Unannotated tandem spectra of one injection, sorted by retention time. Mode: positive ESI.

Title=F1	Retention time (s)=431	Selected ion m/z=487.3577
MZ | intensity [%]
111.117 | 13
121.103 | 17
135.007 | 13
139.009 | 13
158.989 | 12
182.997 | 15
209.156 | 14
230.139 | 13
300.910 | 13
370.883 | 16
375.011 | 15
379.150 | 13
379.200 | 13
384.173 | 13
391.329 | 13
399.258 | 13
423.180 | 13
487.355 | 100
$$$$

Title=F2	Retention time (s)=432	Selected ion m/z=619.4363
MZ | intensity [%]
132.987 | 7
153.090 | 9
212.947 | 7
252.897 | 6
267.059 | 7
295.149 | 7
308.879 | 6
330.906 | 6
349.281 | 8
374.676 | 10
402.235 | 8
447.221 | 6
465.759 | 7
520.331 | 9
562.368 | 6
599.432 | 7
617.454 | 9
619.442 | 100
$$$$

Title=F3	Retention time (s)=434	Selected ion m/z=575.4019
MZ | intensity [%]
151.082 | 9
235.132 | 9
277.137 | 6
291.225 | 7
292.893 | 6
307.932 | 7
309.194 | 5
312.872 | 5
319.233 | 9
343.224 | 8
413.261 | 5
424.831 | 11
446.825 | 5
452.827 | 6
478.219 | 6
485.594 | 9
573.367 | 6
575.410 | 100
$$$$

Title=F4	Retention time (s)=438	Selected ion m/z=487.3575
MZ | intensity [%]
117.996 | 7
119.084 | 7
185.778 | 6
203.040 | 8
236.135 | 8
245.043 | 7
284.877 | 7
301.194 | 6
387.187 | 7
401.311 | 6
420.209 | 6
422.792 | 6
423.819 | 6
427.243 | 7
431.325 | 6
447.857 | 5
455.912 | 7
487.359 | 100
$$$$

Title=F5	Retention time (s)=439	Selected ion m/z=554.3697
MZ | intensity [%]
157.105 | 21
232.916 | 22
309.128 | 20
350.889 | 16
367.221 | 16
368.905 | 16
373.898 | 16
394.849 | 19
431.854 | 20
441.289 | 18
451.160 | 21
512.584 | 17
519.020 | 15
529.011 | 25
535.153 | 16
551.611 | 16
552.628 | 25
554.365 | 100
$$$$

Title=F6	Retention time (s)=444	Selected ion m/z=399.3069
MZ | intensity [%]
107.974 | 5
109.066 | 6
109.102 | 11
110.106 | 5
113.093 | 5
123.078 | 5
133.068 | 5
141.054 | 4
219.128 | 6
241.063 | 6
243.063 | 6
261.131 | 4
270.155 | 4
282.066 | 5
288.125 | 5
299.188 | 6
337.217 | 6
399.308 | 100
$$$$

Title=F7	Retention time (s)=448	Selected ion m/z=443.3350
MZ | intensity [%]
105.075 | 9
107.080 | 10
168.939 | 8
183.089 | 9
220.931 | 8
232.937 | 10
259.057 | 11
275.268 | 7
293.848 | 8
307.098 | 10
307.946 | 9
330.884 | 8
348.931 | 8
370.876 | 9
372.134 | 9
383.148 | 9
441.235 | 17
443.334 | 100
$$$$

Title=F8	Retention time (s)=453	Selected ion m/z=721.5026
MZ | intensity [%]
122.061 | 17
134.999 | 18
175.965 | 17
186.126 | 16
226.943 | 12
293.163 | 13
299.980 | 13
362.924 | 15
381.180 | 17
393.222 | 17
440.396 | 13
441.290 | 16
472.791 | 13
491.741 | 15
539.287 | 14
571.805 | 19
704.253 | 15
721.510 | 100
$$$$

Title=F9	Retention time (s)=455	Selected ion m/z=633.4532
MZ | intensity [%]
123.076 | 7
226.951 | 11
243.134 | 7
264.124 | 6
273.077 | 5
273.117 | 6
277.148 | 6
279.222 | 6
294.948 | 7
306.175 | 7
308.928 | 7
341.186 | 8
433.237 | 7
451.304 | 5
470.884 | 8
587.216 | 5
631.383 | 6
633.455 | 100
$$$$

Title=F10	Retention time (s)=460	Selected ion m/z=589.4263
MZ | intensity [%]
158.957 | 9
283.143 | 8
307.196 | 6
319.209 | 7
323.866 | 7
333.282 | 9
335.137 | 6
370.895 | 11
378.341 | 7
391.310 | 6
396.861 | 8
397.178 | 10
410.302 | 7
468.784 | 6
476.793 | 6
479.330 | 8
587.393 | 6
589.428 | 100
$$$$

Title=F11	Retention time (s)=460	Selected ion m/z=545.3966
MZ | intensity [%]
135.093 | 8
158.972 | 10
197.078 | 8
208.176 | 9
209.073 | 7
221.124 | 7
226.959 | 8
263.128 | 11
287.966 | 10
289.136 | 9
289.200 | 9
311.262 | 8
317.196 | 10
335.224 | 11
473.167 | 8
494.808 | 9
502.358 | 8
545.399 | 100
$$$$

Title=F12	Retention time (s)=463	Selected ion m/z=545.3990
MZ | intensity [%]
111.041 | 17
185.057 | 12
197.150 | 15
240.118 | 16
276.167 | 12
307.150 | 16
329.242 | 20
362.022 | 14
390.318 | 12
407.259 | 14
411.818 | 17
463.052 | 12
463.181 | 12
478.202 | 14
504.214 | 14
506.308 | 12
543.393 | 12
545.400 | 100
$$$$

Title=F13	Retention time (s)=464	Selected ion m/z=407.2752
MZ | intensity [%]
135.008 | 8
140.957 | 7
167.064 | 6
169.047 | 8
231.231 | 8
232.928 | 7
253.099 | 7
264.921 | 7
280.167 | 8
281.173 | 11
282.184 | 9
295.150 | 36
296.154 | 7
341.146 | 9
359.238 | 7
405.282 | 7
405.322 | 7
407.277 | 100
$$$$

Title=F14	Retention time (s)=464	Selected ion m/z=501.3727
MZ | intensity [%]
134.998 | 7
193.047 | 8
235.139 | 6
253.134 | 6
275.999 | 6
282.905 | 6
288.922 | 5
302.986 | 5
305.158 | 7
324.895 | 7
335.261 | 6
339.222 | 7
341.848 | 6
388.269 | 7
395.209 | 6
433.195 | 5
458.350 | 5
501.375 | 100
$$$$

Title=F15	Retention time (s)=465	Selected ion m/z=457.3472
MZ | intensity [%]
181.083 | 6
206.918 | 8
221.032 | 6
262.139 | 7
266.913 | 8
269.077 | 11
292.873 | 7
299.181 | 6
301.053 | 7
310.059 | 7
342.872 | 7
383.094 | 8
390.999 | 7
414.278 | 9
441.302 | 9
455.206 | 7
455.325 | 6
457.347 | 100
$$$$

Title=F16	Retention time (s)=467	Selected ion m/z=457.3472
MZ | intensity [%]
115.085 | 12
129.058 | 14
131.078 | 15
137.011 | 12
140.985 | 14
143.995 | 18
173.083 | 13
251.083 | 10
277.170 | 11
297.177 | 14
315.094 | 15
331.206 | 16
345.131 | 10
349.236 | 14
397.237 | 14
432.168 | 10
455.231 | 14
457.348 | 100
$$$$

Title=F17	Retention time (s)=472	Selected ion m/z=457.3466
MZ | intensity [%]
151.053 | 9
155.106 | 8
194.927 | 9
207.141 | 12
221.216 | 10
267.118 | 10
279.169 | 8
292.897 | 11
305.155 | 12
319.056 | 12
394.822 | 16
397.194 | 13
403.293 | 10
410.072 | 11
422.292 | 10
455.194 | 9
455.296 | 9
457.348 | 100
$$$$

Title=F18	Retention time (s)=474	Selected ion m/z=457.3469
MZ | intensity [%]
112.046 | 15
174.939 | 13
218.945 | 11
221.124 | 8
237.105 | 11
241.103 | 8
279.072 | 10
286.172 | 9
286.891 | 11
301.243 | 16
315.925 | 11
326.896 | 10
342.828 | 13
355.208 | 12
382.253 | 9
387.254 | 8
393.344 | 14
457.352 | 100
$$$$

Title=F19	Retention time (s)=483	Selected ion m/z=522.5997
MZ | intensity [%]
128.949 | 15
145.122 | 14
165.049 | 11
183.097 | 10
212.207 | 10
270.318 | 13
309.170 | 13
322.274 | 12
322.839 | 13
322.885 | 12
323.139 | 15
323.873 | 12
341.175 | 11
363.201 | 14
413.274 | 16
459.172 | 10
520.308 | 12
522.597 | 100
$$$$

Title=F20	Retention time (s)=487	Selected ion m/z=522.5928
MZ | intensity [%]
107.967 | 15
123.045 | 14
124.036 | 13
133.985 | 17
194.119 | 13
223.093 | 15
223.200 | 13
241.106 | 14
263.129 | 16
271.255 | 15
325.218 | 17
343.167 | 16
369.245 | 17
392.847 | 13
404.474 | 12
520.260 | 17
520.294 | 14
522.595 | 100
$$$$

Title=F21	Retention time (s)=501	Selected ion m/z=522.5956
MZ | intensity [%]
109.097 | 8
151.141 | 12
205.084 | 11
209.998 | 13
243.202 | 10
253.067 | 10
257.149 | 10
277.141 | 10
277.210 | 7
301.208 | 8
317.884 | 10
321.224 | 11
369.195 | 9
415.129 | 11
434.190 | 7
462.808 | 10
506.340 | 9
522.601 | 100
$$$$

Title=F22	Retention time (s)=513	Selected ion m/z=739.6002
MZ | intensity [%]
173.010 | 5
200.949 | 4
226.949 | 13
243.946 | 5
330.899 | 5
369.731 | 5
381.298 | 100
382.249 | 6
382.298 | 19
415.872 | 5
436.287 | 6
480.381 | 5
481.380 | 5
510.851 | 5
533.787 | 4
665.435 | 5
704.923 | 5
736.584 | 5
$$$$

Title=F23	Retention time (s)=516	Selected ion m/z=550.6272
MZ | intensity [%]
174.947 | 18
179.067 | 12
225.110 | 23
226.935 | 18
232.928 | 13
262.927 | 19
270.973 | 18
335.151 | 13
346.856 | 17
377.261 | 13
378.263 | 17
390.857 | 20
401.265 | 11
401.843 | 15
417.244 | 13
473.136 | 15
483.268 | 14
550.631 | 100
$$$$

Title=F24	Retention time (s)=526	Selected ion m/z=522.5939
MZ | intensity [%]
107.972 | 11
125.025 | 13
158.964 | 16
181.089 | 11
270.316 | 12
274.919 | 14
315.215 | 13
329.865 | 9
360.170 | 11
385.197 | 9
390.862 | 11
463.268 | 16
474.130 | 10
475.148 | 10
476.329 | 10
510.991 | 11
519.420 | 10
522.595 | 100
$$$$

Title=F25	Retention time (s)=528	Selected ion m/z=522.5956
MZ | intensity [%]
158.972 | 7
251.260 | 8
252.881 | 6
279.149 | 6
295.160 | 7
301.205 | 6
321.179 | 6
327.130 | 7
342.854 | 6
368.920 | 8
385.232 | 6
409.218 | 6
412.850 | 6
445.338 | 6
459.838 | 7
461.295 | 8
519.896 | 10
522.595 | 100
$$$$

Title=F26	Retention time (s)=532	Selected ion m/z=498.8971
MZ | intensity [%]
97.066 | 14
138.070 | 15
158.962 | 27
205.084 | 13
209.191 | 12
226.952 | 100
227.127 | 13
294.940 | 18
315.161 | 16
339.146 | 12
349.281 | 12
359.245 | 12
362.924 | 15
450.265 | 17
465.227 | 13
496.359 | 12
497.224 | 12
497.303 | 13
$$$$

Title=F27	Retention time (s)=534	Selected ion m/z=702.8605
MZ | intensity [%]
129.986 | 15
134.999 | 17
137.062 | 17
158.965 | 29
184.079 | 16
226.954 | 100
227.954 | 18
228.952 | 14
235.112 | 17
286.934 | 28
294.944 | 23
300.156 | 14
342.220 | 13
362.929 | 20
365.876 | 14
439.194 | 14
446.414 | 18
560.492 | 15
$$$$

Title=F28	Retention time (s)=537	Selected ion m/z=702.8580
MZ | intensity [%]
135.001 | 14
158.965 | 15
184.071 | 19
200.948 | 15
226.952 | 100
294.924 | 15
295.861 | 11
322.896 | 13
343.208 | 15
346.905 | 13
347.027 | 13
396.421 | 12
423.914 | 12
488.836 | 16
489.391 | 12
613.459 | 13
641.439 | 15
700.929 | 14
$$$$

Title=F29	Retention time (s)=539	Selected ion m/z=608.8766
MZ | intensity [%]
149.134 | 10
182.164 | 15
200.954 | 100
225.071 | 12
226.954 | 18
279.166 | 16
282.036 | 11
336.920 | 14
343.883 | 12
391.275 | 13
476.798 | 16
476.876 | 17
538.857 | 11
576.382 | 12
605.514 | 21
606.425 | 23
606.690 | 12
607.362 | 10
$$$$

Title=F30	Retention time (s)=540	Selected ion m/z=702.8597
MZ | intensity [%]
184.074 | 14
226.954 | 100
228.958 | 14
264.270 | 25
276.128 | 16
292.315 | 15
294.928 | 17
362.848 | 19
362.928 | 36
365.222 | 22
368.237 | 17
381.316 | 17
386.945 | 18
406.939 | 15
408.884 | 15
413.262 | 15
430.863 | 15
700.440 | 15
$$$$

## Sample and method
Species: Acropora yongei
Mass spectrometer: maXis
Preparation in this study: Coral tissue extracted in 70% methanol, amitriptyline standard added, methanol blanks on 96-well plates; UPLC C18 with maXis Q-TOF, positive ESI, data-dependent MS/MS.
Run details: material: coral tissue extract; extract: 70% methanol; method: C18 UPLC, positive ESI, maXis Q-TOF
Project: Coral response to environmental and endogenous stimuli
